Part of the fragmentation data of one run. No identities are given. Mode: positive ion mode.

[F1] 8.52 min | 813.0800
Tall (over 40%):
175.1350	233.1773	389.2461	810.8792	811.3726
Medium (10 to 40%):
242.8403	291.2151	313.2056	447.3074	503.3261	679.4617	737.4795	791.4921	810.3734

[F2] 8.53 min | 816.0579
Tall (over 40%):
816.0627
Medium (10 to 40%):
117.0902	175.1314	233.1729	389.2508	447.2962	812.3774	812.8724
Short (up to 10%):
157.1207	255.1588	291.2111	429.2837	796.6942	813.6251

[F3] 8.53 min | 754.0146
Tall (over 40%):
87.0442	117.0901	203.1287	233.1866	475.2901	707.4558
Medium (10 to 40%):
95.0899	211.1084	215.1757	359.1954	382.7184	533.3335	617.4291	734.4843

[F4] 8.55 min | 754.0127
Tall (over 40%):
87.0447	145.0869	203.1272	255.1624	359.1991	399.2342	649.4310	733.4774
Medium (10 to 40%):
105.0046	120.9681	233.1779	473.2602	495.0629	591.3731

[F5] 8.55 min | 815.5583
Tall (over 40%):
815.5615
Medium (10 to 40%):
117.0904	175.1350	233.1721	331.2149	389.2470	448.2896	563.3807	812.3724	812.8995
Short (up to 10%):
447.2740	620.4261	661.4599	737.5055

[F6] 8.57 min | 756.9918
Tall (over 40%):
756.9937
Medium (10 to 40%):
87.0450	184.0736	186.1527	203.1271	496.3445	649.4200	733.9859
Short (up to 10%):
159.1409	341.1960	399.2331	403.1250	417.2549	754.9962

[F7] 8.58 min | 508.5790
Tall (over 40%):
508.5820
Medium (10 to 40%):
391.3648
Short (up to 10%):
184.8881	188.0350	193.0738	284.3279	298.3401	307.0722	506.5673

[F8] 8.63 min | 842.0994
Tall (over 40%):
117.0914	175.1335	233.1744	291.2191	313.1977	380.7484	416.8347	446.7318	467.3032	487.3235	561.5242	669.9185	796.5631	839.6548

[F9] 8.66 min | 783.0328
Tall (over 40%):
87.0439	203.1297
Medium (10 to 40%):
117.0907	175.1331	221.1378	233.1753	255.1556	261.1703	319.2106	341.1932	399.2347	533.3289	762.9681	765.4988

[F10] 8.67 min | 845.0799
Tall (over 40%):
845.0823
Medium (10 to 40%):
117.0905	233.1744	291.2189	447.2924	842.2443	842.5831	843.5715
Short (up to 10%):
87.0430	99.0803	118.0933	255.1553	559.5146	841.9096

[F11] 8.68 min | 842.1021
Tall (over 40%):
117.0911	233.1731	559.5123
Medium (10 to 40%):
115.0737	175.1309	186.1242	197.1125	291.2168	313.1996	331.2265	447.2896	487.3156	505.3560	677.4299

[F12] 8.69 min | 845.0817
Tall (over 40%):
845.0801
Medium (10 to 40%):
175.1313	291.2162	843.5710
Short (up to 10%):
117.0902	313.2077	371.2419	447.2856	559.5251	561.5422	603.3907	661.4470	795.5547	842.5783

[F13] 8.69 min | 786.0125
Tall (over 40%):
786.0099
Medium (10 to 40%):
87.0430	115.0754	203.1278	649.4154
Short (up to 10%):
255.1525	261.1682	319.2170	417.2430	429.2801	533.3291	559.5140	650.4180	763.5236

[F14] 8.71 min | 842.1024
Tall (over 40%):
115.0730	117.0892	186.1273	233.1744	389.2489
Medium (10 to 40%):
157.1026	175.1328	180.1057	255.1585	292.2078	331.2029	337.0924	371.2442	679.4571

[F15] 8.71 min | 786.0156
Tall (over 40%):
786.0193
Medium (10 to 40%):
87.0432	203.1299	233.1785	309.9160	341.1954	343.0158	399.2258	411.3635	418.2525	475.2855	559.5197	783.0439	783.8698

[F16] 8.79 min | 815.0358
Tall (over 40%):
815.0332
Medium (10 to 40%):
87.0435	203.1288	417.2421
Short (up to 10%):
115.0753	117.0887	258.1629	371.2325	399.2385	475.2845	533.3362	650.4095	791.5344	812.8703

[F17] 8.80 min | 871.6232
Tall (over 40%):
117.0917	175.1342	233.1739	331.2146	563.3796
Medium (10 to 40%):
118.0936	186.1310	291.2194	349.2622	429.2802	458.2872	509.9370	564.3818	679.4921

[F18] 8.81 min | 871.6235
Tall (over 40%):
117.0915	175.1330
Medium (10 to 40%):
157.1239	186.1284	215.1437	233.1721	255.1556	291.2196	371.2462	429.2820	447.2957	467.3131	505.3742	795.5522

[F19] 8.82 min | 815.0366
Tall (over 40%):
815.0374
Medium (10 to 40%):
87.0436	203.1278
Short (up to 10%):
97.0634	175.1359	359.2008	399.2383	417.2543	419.2855	475.2867	591.3415	792.0333	812.8912	813.0504

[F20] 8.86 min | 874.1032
Tall (over 40%):
874.1048
Short (up to 10%):
117.0864	159.1384	175.1321	233.1794	255.1525	291.2208	496.8284	677.4406	692.6588	737.5062	793.5218	795.5219	872.5888

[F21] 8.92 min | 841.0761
Tall (over 40%):
87.0436	117.0886	145.0858	203.1279	319.2105
Medium (10 to 40%):
88.0470	175.1347	200.1267	267.2336	429.2794	475.2881	649.4147	765.4780	838.5930

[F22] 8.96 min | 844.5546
Tall (over 40%):
842.2466	844.5559
Medium (10 to 40%):
89.0654	163.0762	203.1290	210.1179	222.1425	235.1650	239.0824	526.8480	535.8543	841.7692	841.8905	842.5596

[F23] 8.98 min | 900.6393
Tall (over 40%):
117.0891	157.1223	233.1780	371.2371	505.8570
Medium (10 to 40%):
127.0686	177.1378	204.1555	250.1623	339.1389	389.2459	487.3358	679.4648	795.5400

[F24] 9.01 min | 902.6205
Tall (over 40%):
902.6213
Medium (10 to 40%):
117.0900	175.1312	215.1489	233.1774	281.2471	313.1992	389.2482
Short (up to 10%):
173.1193	282.2463	291.2200	505.3407	621.4153	737.5074

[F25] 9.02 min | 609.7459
Tall (over 40%):
389.2534	609.7451
Medium (10 to 40%):
195.9810	227.2115	313.6965	329.1981	380.2452	409.2673	467.8397	496.3413	497.3262	525.8427	546.8694	608.1687

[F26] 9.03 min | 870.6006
Tall (over 40%):
87.0447	175.1326	203.1276
Medium (10 to 40%):
117.0938	157.1222	204.1313	233.1785	261.1723	319.2083	341.1917	417.2469	823.5397	868.6084	870.5991

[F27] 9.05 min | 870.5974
Tall (over 40%):
87.0430	203.1275
Medium (10 to 40%):
117.0922	200.1227	204.1290	206.1408	233.1739	261.1716	287.1763	346.8052	399.2404	475.2995	487.3240	868.6357

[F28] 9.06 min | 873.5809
Tall (over 40%):
873.5776
Medium (10 to 40%):
87.0428	157.1268	317.8769	417.2435	573.3680
Short (up to 10%):
181.0823	203.1265	255.1427	291.2181	523.3645	662.4590	870.5884	871.6182

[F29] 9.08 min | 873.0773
Tall (over 40%):
873.0737
Medium (10 to 40%):
87.0435
Short (up to 10%):
157.1198	174.8078	175.1354	203.1296	204.1185	319.2142	399.2372	417.2529	475.2851	476.2639	597.0297	870.5991

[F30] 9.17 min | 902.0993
Tall (over 40%):
902.0984
Medium (10 to 40%):
87.0431	203.1241	475.2909	899.6193
Short (up to 10%):
191.0814	221.1410	261.1693	287.1863	417.2351	530.8611	591.3768	823.5355	899.1124

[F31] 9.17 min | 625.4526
Tall (over 40%):
622.0286
Medium (10 to 40%):
117.0937	175.1363	195.9659	313.1977	389.2411	413.9761	438.2906	455.9870	467.3100	487.3293	496.8350	623.0319	623.1845

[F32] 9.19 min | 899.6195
Tall (over 40%):
87.0426	203.1267	261.1696	359.2018
Medium (10 to 40%):
99.0794	117.0892	145.0842	175.1330	417.2479	418.2503	429.3028	475.2888	487.3191	899.6239

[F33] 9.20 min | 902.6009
Tall (over 40%):
902.6052
Medium (10 to 40%):
87.0440	145.0910	200.1213	203.1285	258.1674	287.1658	631.3491	689.4487	765.5087	889.4943	899.1084	899.6118	900.1281

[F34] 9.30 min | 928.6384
Tall (over 40%):
87.0440	99.0788	117.0892	175.1310	203.1264	233.1712	261.1686	417.2482	707.4603	928.6459
Medium (10 to 40%):
145.0838	200.1189	319.2111	341.1917

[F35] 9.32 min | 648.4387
Tall (over 40%):
648.4380
Medium (10 to 40%):
115.0763	117.0921	175.1313	255.1548	313.1940	317.8916	371.2432	389.2560	438.7860	563.3733
Short (up to 10%):
233.1746	351.2309	525.3520

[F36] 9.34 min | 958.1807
Tall (over 40%):
117.0898	233.1741
Medium (10 to 40%):
105.0026	175.1256	185.1134	186.1227	234.1798	255.1669	306.8313	407.2992	604.4053	628.7474	795.5480	854.5812

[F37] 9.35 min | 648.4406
Tall (over 40%):
648.4418
Medium (10 to 40%):
117.0921	313.2018	331.2081	389.2488	409.2655	438.2864	447.2994	467.3080	496.3474	525.3549	621.4169	646.9252
Short (up to 10%):
563.3774

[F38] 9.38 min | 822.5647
Tall (over 40%):
822.5670
Medium (10 to 40%):
117.0895	175.1333	409.2697	438.2829	438.7945	447.2943	467.3094	467.8120	496.8387	524.8486	525.3428	795.5311	820.5577

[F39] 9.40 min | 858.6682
Tall (over 40%):
283.2633
Medium (10 to 40%):
284.2698	858.6660
Short (up to 10%):
117.0905	121.0645	163.1145	175.1304	191.1039	277.2150	285.2680	447.2884	470.8805	564.3864	583.9019

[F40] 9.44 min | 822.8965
Tall (over 40%):
819.5913	820.5966	822.8962
Medium (10 to 40%):
409.2665	438.3146	438.7924	467.3118	496.3374	505.3327	525.8550	554.3654	554.8671	563.3723	819.8812

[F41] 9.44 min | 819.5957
Tall (over 40%):
819.5948
Medium (10 to 40%):
117.0914	157.1210	283.2621	284.2660	291.2151	313.2018	389.2421	409.2632	438.2791	467.8142	525.3488	563.3851	795.5466

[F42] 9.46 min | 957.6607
Tall (over 40%):
87.0425	200.1240	203.1255	233.1741	417.2466
Medium (10 to 40%):
117.0895	145.0830	151.1005	175.1327	261.1791	341.1922	345.2285	475.2769	707.4525

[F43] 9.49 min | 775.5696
Tall (over 40%):
775.5654
Medium (10 to 40%):
283.2634	773.5205
Short (up to 10%):
149.0830	173.0748	267.1221	284.2653	285.2727	363.2332	364.9735	369.1552	533.3372	695.4968	773.4097

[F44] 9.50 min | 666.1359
Tall (over 40%):
117.0910	175.1340	291.2163	311.2841	313.1996	389.2430	429.2824
Medium (10 to 40%):
115.0761	158.9626	233.1763	368.9510	554.3875	621.4205	645.1218

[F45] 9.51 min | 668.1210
Tall (over 40%):
668.1192
Medium (10 to 40%):
87.0436	95.0822	117.0901	171.0658	226.9489	389.2482	409.7695	447.2929	497.3434	564.3678	574.3942	613.4326	662.2801

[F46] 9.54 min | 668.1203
Tall (over 40%):
668.1201
Medium (10 to 40%):
87.0397	117.0925	175.1333	233.1758	234.1888	283.2616	371.2422	389.2513	429.2746	457.2839	545.3682	621.4409	665.5647

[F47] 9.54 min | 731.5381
Tall (over 40%):
731.5406
Medium (10 to 40%):
283.2625	727.9724
Short (up to 10%):
157.1231	191.0258	233.0778	285.2794	313.9073	385.8722	553.8335	667.4601	667.6248	728.4871	728.9318

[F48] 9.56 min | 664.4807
Tall (over 40%):
117.0904	175.1337
Medium (10 to 40%):
197.1094	203.1299	217.9535	233.1728	255.1571	295.8902	311.2863	371.2343	389.2560	390.2421	495.8113	496.3347

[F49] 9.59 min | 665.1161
Tall (over 40%):
117.0916	175.1335	233.1733	295.8959	311.2938	313.1969	371.2414	389.2554	399.2374	505.3302	506.3351	603.4120	621.4205	663.4745

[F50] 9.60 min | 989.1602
Tall (over 40%):
989.1609
Medium (10 to 40%):
87.0417	88.0460	117.0890	175.1329	203.1283	229.1454	258.1606	261.1702	319.2104	707.4563	986.1849	986.6862	987.1993

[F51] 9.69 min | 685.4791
Tall (over 40%):
87.0404	115.0760	117.0900	180.9644	233.1771	329.1902	371.2451	438.2838	447.2915	487.3120	545.3792	637.6521	670.4504	670.9587

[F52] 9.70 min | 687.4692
Tall (over 40%):
687.4688
Medium (10 to 40%):
117.0706	117.0896	175.1322	291.2158	299.1362	409.7692	429.2748	437.2898	640.9232	676.5826	679.4675	685.4359	685.6357

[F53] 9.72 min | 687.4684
Tall (over 40%):
687.4688
Medium (10 to 40%):
80.9484	81.0398	117.0896	145.0881	175.1282	201.0179	217.0815	368.9496	371.2349	458.2997	671.1082	681.4656	685.4299

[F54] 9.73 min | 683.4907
Tall (over 40%):
87.0439	115.0753	117.0897	175.1345	203.1260	233.1769	331.2098	341.1973	371.2448	407.2897	505.3434	680.4628	681.5593	681.6580

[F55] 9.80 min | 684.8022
Tall (over 40%):
87.0423	117.0917	175.1331	193.1158	233.1758	331.2098	351.2225	389.2464	417.2449	418.2268	429.2909	457.2701	475.2436	670.7905

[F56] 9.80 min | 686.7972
Tall (over 40%):
686.7993
Medium (10 to 40%):
87.0435	117.0915	175.1316	203.1288	295.8927	317.8797	380.2396	389.2474	447.2947	457.2744	487.3261	496.3281	632.4451

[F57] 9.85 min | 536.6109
Tall (over 40%):
536.6097
Medium (10 to 40%):
282.2788
Short (up to 10%):
105.0025	111.1130	137.0236	147.0158	195.0989	197.2158	213.9999	280.9596	281.2942	283.2865	284.3315	534.6047

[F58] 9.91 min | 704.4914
Tall (over 40%):
87.0443	90.9759	117.0902	175.1358	191.0154	195.0021	351.2224	389.2531	438.3035	458.3095	466.2993	568.3666	626.4193	632.2644

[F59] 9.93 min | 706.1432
Tall (over 40%):
706.1459
Medium (10 to 40%):
117.0876	151.0100	176.0689	195.9723	216.9233	233.1700	322.2112	359.1944	481.7986	568.3719	593.3381	670.4434	691.4474

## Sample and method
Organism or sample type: Homo sapiens
Instrument: maXis
Extract: methanol 100%
Treatment: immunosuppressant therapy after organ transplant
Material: face skin swab
Method: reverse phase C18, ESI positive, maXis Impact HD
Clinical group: transplant recipients, chronic illness
Side: Right
Time: clinic visit
Data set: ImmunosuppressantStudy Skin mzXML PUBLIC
